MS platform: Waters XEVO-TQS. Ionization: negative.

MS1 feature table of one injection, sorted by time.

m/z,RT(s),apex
311.005,731,4.6e6
311.198,731,3.7e6
265.297,731,3.6e6
449.597,731,3.5e6
339.301,731,3.1e6
278.677,731,2.7e6
252.941,731,2.6e6
267.025,731,2.4e6
293.273,731,2.3e6
296.858,731,2.1e6
339.237,731,2.0e6
232.519,731,1.5e6
172.724,734,8.2e6
118.689,734,4.8e6
264.913,734,4.4e6
172.404,734,3.9e6
325.153,734,3.5e6
135.527,734,2.8e6
338.725,734,2.7e6
280.853,734,2.3e6
396.786,734,1.6e6
173.044,736,7.4e6
118.753,736,5.5e6
324.897,736,3.9e6
176.758,736,3.4e6
498.887,736,2.9e6
499.015,736,2.8e6
170.932,736,1.5e6
135.911,739,3.8e6
119.329,739,3.8e6
173.300,739,3.5e6
240.906,739,2.8e6
198.973,739,2.7e6
256.847,739,2.7e6
179.639,739,2.5e6
240.842,739,2.2e6
204.735,739,2.0e6
216.514,739,2.0e6
398.579,739,1.8e6
278.997,739,1.8e6
451.838,739,1.6e6
155.118,742,4.8e6
276.884,742,1.8e6
425.208,742,1.5e6
156.847,744,5.4e6
197.244,744,3.8e6
179.703,744,3.0e6
284.438,744,2.8e6
297.114,744,2.4e6
498.375,744,2.3e6
576.148,744,1.7e6
173.108,747,7.4e6
197.116,747,5.1e6
196.732,747,4.4e6
325.281,747,3.8e6
311.326,747,3.2e6
353.000,747,2.6e6
292.697,747,2.2e6
278.613,747,2.2e6
398.643,747,2.1e6
284.374,747,2.1e6
180.407,747,1.7e6
197.180,749,5.1e6
310.749,749,4.1e6
256.398,749,3.5e6
118.497,749,3.2e6
198.909,749,2.7e6
281.045,749,2.7e6
177.078,749,2.7e6
325.409,749,2.7e6
498.567,749,2.4e6
292.825,749,2.2e6
451.646,749,2.1e6
146.859,749,2.0e6
156.975,752,5.2e6
196.540,752,4.4e6
196.604,752,4.0e6
180.087,752,4.0e6
156.719,752,3.9e6
196.476,752,3.8e6
264.721,752,3.3e6
324.641,752,3.3e6
255.758,752,3.2e6
283.862,752,3.0e6
179.575,752,3.0e6
399.027,752,2.9e6
176.950,752,2.7e6
631.964,752,2.1e6
172.916,755,9.1e6
77.137,755,6.3e6
154.670,755,5.0e6
119.265,755,4.8e6
265.041,755,4.2e6
116.704,755,3.2e6
199.101,755,2.7e6
200.829,755,2.1e6
220.740,755,2.0e6
284.566,755,1.8e6
294.745,755,1.7e6
157.039,757,5.8e6
284.054,757,3.3e6
198.845,757,2.8e6
241.098,757,2.2e6
252.749,757,2.1e6
140.457,757,1.9e6
172.660,760,9.3e6
154.734,760,6.2e6
197.052,760,5.7e6
196.924,760,5.5e6
196.796,760,5.5e6
196.988,760,5.1e6
196.668,760,4.8e6
264.657,760,3.3e6
339.173,760,3.2e6
136.232,760,3.0e6
232.903,760,2.8e6
256.590,760,2.4e6
398.515,760,2.1e6
252.813,760,2.1e6
222.852,760,2.0e6
135.847,763,3.1e6
296.794,763,2.2e6
479.683,763,1.8e6
147.115,763,1.8e6
154.862,765,5.5e6
338.789,765,4.3e6
232.967,765,3.2e6
338.725,765,3.1e6
154.414,765,2.8e6
278.549,765,2.8e6
233.031,765,2.5e6
280.853,765,2.3e6
220.676,765,2.0e6
172.852,768,9.0e6
154.926,768,6.2e6
310.877,768,5.0e6
293.017,768,3.4e6
292.953,768,3.4e6
176.630,768,2.9e6
176.822,768,2.8e6
293.209,768,2.3e6
174.709,768,2.2e6
220.868,768,2.2e6
252.685,768,2.0e6
155.182,771,6.0e6
154.798,771,5.4e6
292.889,771,3.9e6
338.853,771,2.7e6
278.869,771,2.0e6
338.597,771,1.9e6
154.990,773,5.5e6
156.783,773,5.2e6
141.353,773,3.1e6
399.219,773,2.5e6
177.142,773,2.4e6
276.756,773,2.3e6
172.596,776,7.7e6
172.468,776,5.9e6
265.233,776,5.0e6
296.986,776,3.1e6
220.740,776,3.0e6
199.229,776,3.0e6
268.882,776,2.9e6
398.899,776,2.9e6
199.037,776,2.6e6
156.463,776,2.0e6
179.639,776,2.0e6
254.542,778,3.6e6
232.839,778,3.3e6
155.246,778,3.3e6
296.730,778,2.7e6
62.347,778,2.2e6
136.168,781,2.4e6
420.983,781,2.2e6
426.553,781,1.7e6
339.045,784,3.5e6
221.060,784,2.9e6
176.694,784,2.6e6
311.454,784,1.8e6
221.124,786,3.4e6
324.705,786,2.8e6
293.081,786,2.6e6
179.703,786,2.5e6
253.133,786,2.4e6
269.074,786,2.3e6
199.165,786,2.2e6
280.917,786,2.0e6
283.926,789,3.4e6
421.047,789,2.9e6
256.783,789,2.9e6
253.005,789,2.7e6
117.153,789,2.5e6
256.526,792,3.0e6
256.718,792,3.0e6
498.567,792,2.9e6
180.279,792,2.8e6
240.970,792,2.5e6
421.176,792,2.2e6
174.581,792,1.9e6
283.798,794,4.0e6
252.749,794,2.9e6
425.080,794,2.2e6
158.832,794,2.1e6
117.025,797,2.4e6
156.591,800,4.0e6
256.655,800,3.1e6
284.246,800,2.9e6
177.014,800,2.8e6
420.599,800,2.6e6
499.015,800,2.5e6
278.741,800,2.3e6
172.340,800,2.3e6
296.858,800,2.1e6
197.308,800,2.0e6
399.219,800,1.7e6
256.847,802,3.0e6
284.310,805,3.4e6
479.427,805,3.2e6
264.785,805,2.6e6
498.951,805,2.5e6
398.643,805,2.4e6
157.295,805,2.4e6
270.739,805,1.8e6
451.454,807,2.8e6
176.950,807,2.8e6
336.996,807,2.6e6
136.168,807,2.6e6
220.868,807,2.2e6
232.967,807,2.0e6
268.818,807,1.8e6
352.744,807,1.8e6
135.719,810,2.9e6
116.769,810,2.8e6
192.955,810,2.2e6
270.931,810,1.8e6
339.237,813,3.9e6
256.590,813,3.2e6
117.089,813,2.3e6
135.783,815,3.2e6
339.301,815,2.6e6
338.661,815,2.2e6
498.247,815,2.2e6
237.065,815,2.1e6
299.098,818,2.6e6
420.983,818,2.5e6
421.176,818,2.5e6
232.711,818,2.4e6
284.502,818,2.3e6
292.761,818,1.9e6
281.109,818,1.8e6
338.789,821,2.7e6
314.847,821,2.3e6
280.853,821,2.0e6
325.473,821,2.0e6
293.209,823,2.6e6
217.987,823,2.2e6
283.734,826,3.8e6
398.707,826,2.7e6
398.643,826,2.4e6
217.795,826,2.3e6
499.079,826,2.1e6
179.767,829,2.9e6
451.390,829,2.8e6
232.775,829,2.6e6
297.050,829,2.6e6
232.839,829,1.9e6
236.937,831,2.9e6
218.051,831,2.8e6
265.233,831,2.6e6
237.129,831,2.4e6
116.576,831,2.3e6
180.343,831,2.2e6
219.972,831,2.2e6
158.832,831,2.0e6
255.758,831,1.9e6
452.222,831,1.6e6
265.297,834,2.6e6
265.361,834,2.5e6
156.591,834,2.4e6
477.635,834,2.4e6
256.911,834,2.3e6
116.833,834,2.2e6
236.873,834,2.2e6
147.244,834,2.0e6
296.922,834,1.8e6
264.977,836,3.5e6
252.813,836,2.9e6
293.017,836,1.8e6
498.631,839,3.6e6
237.001,839,2.5e6
498.887,839,2.4e6
325.409,839,2.2e6
171.060,839,1.9e6
177.014,839,1.6e6
298.458,842,2.3e6
374.893,842,2.1e6
421.111,844,2.8e6
241.034,844,2.6e6
632.412,844,2.5e6
339.173,844,2.5e6
241.162,844,2.2e6
256.783,844,2.2e6
179.575,844,1.9e6
192.955,844,1.8e6
283.926,847,2.8e6
339.301,847,2.2e6
256.975,847,1.8e6
451.518,847,1.8e6
292.761,847,1.7e6
236.809,850,2.7e6
265.041,850,2.5e6
217.539,850,2.3e6
284.374,850,2.2e6
499.143,850,2.2e6
196.668,850,2.2e6
293.081,850,1.4e6
232.903,852,2.7e6
324.705,852,2.3e6
265.297,852,1.7e6
118.561,852,1.7e6
420.919,855,2.7e6
176.950,855,2.0e6
479.491,855,2.0e6
238.793,855,1.7e6
339.109,857,2.3e6
398.643,857,2.2e6
220.996,857,2.2e6
237.065,857,1.8e6
154.478,857,1.6e6
146.539,860,2.5e6
310.813,860,2.1e6
170.676,860,1.8e6
219.907,863,2.2e6
374.701,863,2.1e6
380.911,863,2.0e6
116.512,863,1.8e6
196.988,863,1.7e6
399.155,865,2.5e6
176.886,865,2.2e6
241.098,865,2.2e6
236.617,865,2.2e6
240.906,865,2.0e6
325.473,865,1.9e6
451.646,865,1.7e6
146.795,868,4.6e6
256.718,868,2.3e6
632.476,868,1.6e6
192.571,871,2.5e6
399.027,871,2.4e6
284.502,871,2.1e6
136.104,871,2.0e6
193.147,873,2.9e6
310.749,873,2.6e6
180.343,873,2.6e6
135.719,873,2.3e6
223.044,873,1.8e6
158.832,873,1.8e6
338.853,876,3.0e6
264.721,876,2.4e6
158.768,876,2.1e6
232.775,879,3.2e6
374.765,879,2.3e6
236.745,879,2.0e6
264.657,879,2.0e6
352.872,879,1.9e6
498.439,881,3.0e6
232.967,884,2.5e6
170.932,884,2.2e6
451.518,884,1.7e6
276.820,884,1.7e6
